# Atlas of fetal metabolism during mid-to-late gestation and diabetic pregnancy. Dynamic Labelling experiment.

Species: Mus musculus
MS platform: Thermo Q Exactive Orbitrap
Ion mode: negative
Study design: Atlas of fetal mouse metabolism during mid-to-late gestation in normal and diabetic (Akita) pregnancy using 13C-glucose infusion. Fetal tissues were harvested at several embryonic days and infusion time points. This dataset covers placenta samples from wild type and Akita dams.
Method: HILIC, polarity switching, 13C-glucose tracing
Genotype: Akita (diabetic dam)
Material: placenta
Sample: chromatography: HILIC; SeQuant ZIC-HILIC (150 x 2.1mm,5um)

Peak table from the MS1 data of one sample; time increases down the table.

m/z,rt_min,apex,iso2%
173.0805,24.07,9.8e3,-
147.0659,24.07,9.8e3,-
772.7398,24.07,9.0e3,-
298.1548,24.13,1.2e4,-
126.0544,24.13,1.1e4,-
100.9243,24.13,1.0e4,-
221.1166,24.13,8.4e3,-
294.9193,24.13,7.1e3,-
653.7900,24.18,9.0e3,-
241.1432,24.18,8.5e3,-
408.8527,24.24,1.4e4,-
262.1437,24.24,1.2e4,-
215.0911,24.30,1.1e4,-
223.1074,24.30,1.0e4,-
281.1493,24.30,7.9e3,-
162.0656,24.30,7.9e3,-
735.8648,24.36,1.1e4,-
125.0955,24.36,1.0e4,-
72.0076,24.36,9.1e3,-
403.1832,24.36,8.1e3,-
215.1637,24.36,6.9e3,-
124.0057,24.42,1.5e4,-
138.0656,24.42,1.0e4,-
235.1324,24.42,9.7e3,-
145.0853,24.42,7.4e3,-
693.7594,24.47,9.5e3,-
466.9657,24.53,1.0e4,-
211.1325,24.53,9.9e3,-
313.1631,24.53,9.4e3,-
330.1696,24.59,1.2e4,-
141.0541,24.59,1.0e4,-
228.9417,24.70,2.4e4,-
94.9822,24.70,1.5e4,-
223.1325,24.70,9.3e3,-
236.1234,24.70,9.2e3,-
225.0753,24.70,8.1e3,-
188.9465,24.75,1.5e4,-
210.0790,24.75,9.1e3,-
224.0914,24.82,9.2e3,-
763.2500,24.82,8.8e3,-
